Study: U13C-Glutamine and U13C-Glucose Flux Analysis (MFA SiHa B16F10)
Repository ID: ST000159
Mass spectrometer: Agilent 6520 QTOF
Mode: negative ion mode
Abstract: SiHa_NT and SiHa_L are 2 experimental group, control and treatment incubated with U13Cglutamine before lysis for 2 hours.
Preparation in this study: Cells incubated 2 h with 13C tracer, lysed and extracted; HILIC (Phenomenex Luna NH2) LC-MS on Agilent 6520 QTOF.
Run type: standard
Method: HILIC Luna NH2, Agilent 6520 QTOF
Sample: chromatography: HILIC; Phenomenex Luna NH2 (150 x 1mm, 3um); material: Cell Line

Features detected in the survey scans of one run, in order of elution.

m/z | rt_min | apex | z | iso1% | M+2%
347.093 | 8.15 | 9.8e2 | - | - | -
192.069 | 8.16 | 1.7e3 | - | - | -
409.232 | 8.18 | 1.3e3 | - | - | -
253.071 | 8.18 | 1.2e3 | - | - | -
155.947 | 8.20 | 1.7e3 | - | - | -
248.046 | 8.20 | 1.3e3 | - | - | -
336.900 | 8.21 | 2.4e3 | 1 | 25 | -
195.039 | 8.21 | 1.1e3 | - | - | -
155.950 | 8.23 | 1.4e3 | - | - | -
284.271 | 8.23 | 1.2e3 | - | - | -
273.097 | 8.23 | 1.1e3 | - | - | -
196.996 | 8.25 | 1.6e3 | - | - | -
367.240 | 8.25 | 1.2e3 | - | - | -
291.104 | 8.26 | 2.4e3 | - | - | -
347.092 | 8.30 | 1.3e3 | - | - | -
442.142 | 8.30 | 1.0e3 | - | - | -
228.163 | 8.31 | 1.5e3 | - | - | -
276.098 | 8.31 | 1.3e3 | - | - | -
361.184 | 8.31 | 1.1e3 | - | - | -
465.161 | 8.33 | 1.6e3 | - | - | -
194.907 | 8.36 | 1.8e3 | - | - | -
263.104 | 8.36 | 1.5e3 | - | - | -
691.976 | 8.38 | 2.4e3 | - | - | -
880.023 | 8.38 | 1.5e3 | - | - | -
330.993 | 8.38 | 1.4e3 | - | - | -
940.002 | 8.38 | 1.2e3 | - | - | -
389.118 | 8.38 | 1.1e3 | - | - | -
235.183 | 8.38 | 1.0e3 | - | - | -
727.994 | 8.38 | 9.7e2 | - | - | -
265.149 | 8.40 | 2.3e3 | - | - | -
1033.987 | 8.40 | 1.9e3 | - | - | -
1176.231 | 8.40 | 1.6e3 | - | - | -
406.166 | 8.40 | 1.3e3 | - | - | -
186.973 | 8.40 | 1.2e3 | - | - | -
1015.988 | 8.40 | 1.2e3 | - | - | -
157.125 | 8.41 | 1.3e3 | - | - | -
329.093 | 8.41 | 1.1e3 | - | - | -
377.272 | 8.43 | 1.3e3 | - | - | -
319.144 | 8.43 | 1.2e3 | - | - | -
286.913 | 8.45 | 2.0e3 | - | - | -
345.014 | 8.45 | 1.6e3 | - | - | -
194.058 | 8.45 | 1.4e3 | - | - | -
352.859 | 8.45 | 1.3e3 | - | - | -
171.138 | 8.45 | 1.2e3 | - | - | -
258.920 | 8.46 | 1.1e3 | - | - | -
284.267 | 8.46 | 9.8e2 | - | - | -
304.065 | 8.48 | 1.5e3 | - | - | -
124.009 | 8.48 | 1.3e3 | - | - | -
195.043 | 8.50 | 1.1e3 | - | - | -
332.271 | 8.51 | 1.2e3 | - | - | -
409.230 | 8.53 | 1.5e3 | - | - | -
258.925 | 8.53 | 1.3e3 | - | - | -
390.967 | 8.55 | 1.1e3 | - | - | -
284.272 | 8.55 | 1.0e3 | - | - | -
290.064 | 8.56 | 1.7e3 | - | - | -
361.189 | 8.56 | 1.2e3 | - | - | -
366.162 | 8.56 | 9.9e2 | - | - | -
256.239 | 8.58 | 9.6e2 | - | - | -
327.027 | 8.60 | 1.6e3 | - | - | -
233.051 | 8.60 | 1.5e3 | - | - | -
272.104 | 8.61 | 2.3e3 | - | - | -
356.996 | 8.61 | 1.1e3 | - | - | -
195.039 | 8.63 | 1.2e3 | - | - | -
284.268 | 8.63 | 9.7e2 | - | - | -
345.012 | 8.65 | 1.4e3 | - | - | -
233.926 | 8.66 | 1.3e3 | - | - | -
319.141 | 8.66 | 1.1e3 | - | - | -
232.065 | 8.66 | 9.8e2 | - | - | -
406.161 | 8.68 | 1.4e3 | - | - | -
339.034 | 8.68 | 1.2e3 | - | - | -
273.101 | 8.68 | 1.2e3 | - | - | -
390.968 | 8.68 | 1.0e3 | - | - | -
277.122 | 8.70 | 1.5e3 | - | - | -
304.066 | 8.70 | 1.5e3 | - | - | -
248.047 | 8.71 | 1.5e3 | - | - | -
194.938 | 8.71 | 1.1e3 | - | - | -
465.161 | 8.73 | 1.5e3 | - | - | -
348.154 | 8.73 | 1.2e3 | - | - | -
195.043 | 8.73 | 1.0e3 | - | - | -
327.030 | 8.75 | 1.4e3 | - | - | -
263.106 | 8.76 | 1.4e3 | - | - | -
253.071 | 8.80 | 9.9e2 | - | - | -
258.922 | 8.81 | 1.4e3 | - | - | -
409.227 | 8.83 | 1.2e3 | - | - | -
286.104 | 8.88 | 1.8e3 | - | - | -
202.055 | 8.90 | 1.8e3 | - | - | -
286.050 | 8.91 | 9.9e2 | - | - | -
235.182 | 8.93 | 1.0e3 | - | - | -
318.150 | 8.95 | 1.8e3 | - | - | -
234.924 | 8.95 | 1.0e3 | - | - | -
195.037 | 8.96 | 9.9e2 | - | - | -
406.165 | 9.00 | 1.3e3 | - | - | -
186.975 | 9.00 | 1.2e3 | - | - | -
250.071 | 9.00 | 1.0e3 | - | - | -
326.032 | 9.01 | 9.9e2 | - | - | -
327.031 | 9.03 | 1.6e3 | 1 | 33 | -
248.049 | 9.03 | 1.2e3 | - | - | -
349.082 | 9.03 | 1.1e3 | - | - | -
329.094 | 9.05 | 1.0e3 | - | - | -
120.035 | 9.06 | 1.0e3 | - | - | -
291.104 | 9.10 | 2.4e3 | - | - | -
288.913 | 9.10 | 1.2e3 | - | - | -
361.189 | 9.11 | 1.1e3 | - | - | -
284.268 | 9.11 | 1.1e3 | - | - | -
220.066 | 9.13 | 1.4e3 | - | - | -
443.137 | 9.13 | 1.1e3 | - | - | -
319.146 | 9.13 | 9.8e2 | - | - | -
286.104 | 9.15 | 1.6e3 | - | - | -
225.080 | 9.15 | 1.5e3 | - | - | -
330.998 | 9.15 | 1.2e3 | - | - | -
332.272 | 9.15 | 1.1e3 | - | - | -
263.105 | 9.16 | 1.5e3 | - | - | -
347.099 | 9.16 | 1.2e3 | - | - | -
286.102 | 9.18 | 1.9e3 | - | - | -
465.169 | 9.18 | 1.3e3 | - | - | -
273.096 | 9.20 | 9.6e2 | - | - | -
196.997 | 9.21 | 1.4e3 | - | - | -
335.139 | 9.21 | 1.1e3 | - | - | -
277.121 | 9.23 | 1.7e3 | - | - | -
310.905 | 9.23 | 1.5e3 | - | - | -
409.228 | 9.23 | 1.0e3 | - | - | -
353.142 | 9.25 | 2.0e3 | - | - | -
348.153 | 9.25 | 1.2e3 | - | - | -
194.938 | 9.25 | 1.1e3 | - | - | -
291.101 | 9.26 | 2.4e3 | - | - | -
262.075 | 9.26 | 1.2e3 | - | - | -
377.187 | 9.26 | 1.2e3 | - | - | -
361.183 | 9.26 | 1.0e3 | - | - | -
194.907 | 9.28 | 1.5e3 | - | - | -
443.129 | 9.28 | 1.1e3 | - | - | -
261.126 | 9.30 | 1.1e3 | - | - | -
196.995 | 9.31 | 1.3e3 | - | - | -
351.096 | 9.31 | 1.3e3 | - | - | -
156.947 | 9.33 | 1.5e3 | - | - | -
233.925 | 9.33 | 1.2e3 | - | - | -
287.099 | 9.33 | 9.6e2 | - | - | -
409.219 | 9.41 | 1.2e3 | - | - | -
406.162 | 9.43 | 1.1e3 | - | - | -
288.070 | 9.48 | 2.0e3 | - | - | -
262.070 | 9.48 | 9.7e2 | - | - | -
210.933 | 9.50 | 1.6e3 | - | - | -
290.066 | 9.51 | 1.8e3 | - | - | -
443.132 | 9.51 | 1.4e3 | - | - | -
225.081 | 9.51 | 1.4e3 | - | - | -
257.072 | 9.51 | 1.3e3 | - | - | -
388.134 | 9.51 | 1.3e3 | - | - | -
330.084 | 9.51 | 1.2e3 | - | - | -
276.052 | 9.51 | 1.2e3 | - | - | -
465.171 | 9.55 | 1.5e3 | - | - | -
402.159 | 9.55 | 1.3e3 | - | - | -
442.137 | 9.55 | 1.2e3 | - | - | -
157.125 | 9.55 | 1.2e3 | - | - | -
293.114 | 9.55 | 1.1e3 | - | - | -
263.049 | 9.56 | 1.7e3 | - | - | -
331.096 | 9.56 | 1.1e3 | - | - | -
332.102 | 9.56 | 1.0e3 | - | - | -
304.066 | 9.58 | 2.2e3 | - | - | -
248.045 | 9.58 | 2.1e3 | - | - | -
347.094 | 9.58 | 1.9e3 | - | - | -
389.119 | 9.58 | 1.6e3 | - | - | -
389.308 | 9.58 | 1.4e3 | - | - | -
194.058 | 9.58 | 1.2e3 | - | - | -
361.184 | 9.58 | 1.1e3 | - | - | -
258.920 | 9.60 | 1.1e3 | - | - | -
318.150 | 9.61 | 2.0e3 | - | - | -
276.048 | 9.61 | 1.3e3 | - | - | -
263.104 | 9.61 | 1.2e3 | - | - | -
319.144 | 9.61 | 9.7e2 | - | - | -
329.096 | 9.63 | 1.5e3 | - | - | -
194.056 | 9.63 | 9.7e2 | - | - | -
349.083 | 9.65 | 1.2e3 | - | - | -
258.925 | 9.65 | 1.1e3 | - | - | -
327.027 | 9.66 | 1.9e3 | - | - | -
331.104 | 9.66 | 1.1e3 | - | - | -
194.935 | 9.71 | 1.0e3 | - | - | -
404.985 | 9.71 | 9.7e2 | - | - | -
257.073 | 9.75 | 1.2e3 | - | - | -
253.071 | 9.76 | 9.6e2 | - | - | -
291.103 | 9.80 | 2.5e3 | - | - | -
263.053 | 9.80 | 1.3e3 | - | - | -
194.060 | 9.80 | 9.8e2 | - | - | -
443.138 | 9.81 | 9.8e2 | - | - | -
202.058 | 9.85 | 1.7e3 | - | - | -
406.168 | 9.85 | 1.1e3 | - | - | -
318.152 | 9.86 | 1.8e3 | - | - | -
310.902 | 9.86 | 1.6e3 | - | - | -
263.105 | 9.86 | 1.6e3 | - | - | -
248.048 | 9.88 | 1.3e3 | - | - | -
353.146 | 9.90 | 1.7e3 | - | - | -
210.937 | 9.90 | 1.3e3 | - | - | -
351.097 | 9.90 | 1.1e3 | - | - | -
290.064 | 9.93 | 1.6e3 | - | - | -
171.141 | 9.95 | 1.1e3 | - | - | -
202.056 | 9.96 | 1.8e3 | - | - | -
465.178 | 9.96 | 1.4e3 | - | - | -
257.076 | 9.96 | 1.3e3 | - | - | -
286.108 | 9.96 | 1.2e3 | - | - | -
195.039 | 9.96 | 1.1e3 | - | - | -
234.924 | 9.96 | 1.1e3 | - | - | -
155.948 | 10.00 | 2.0e3 | - | - | -
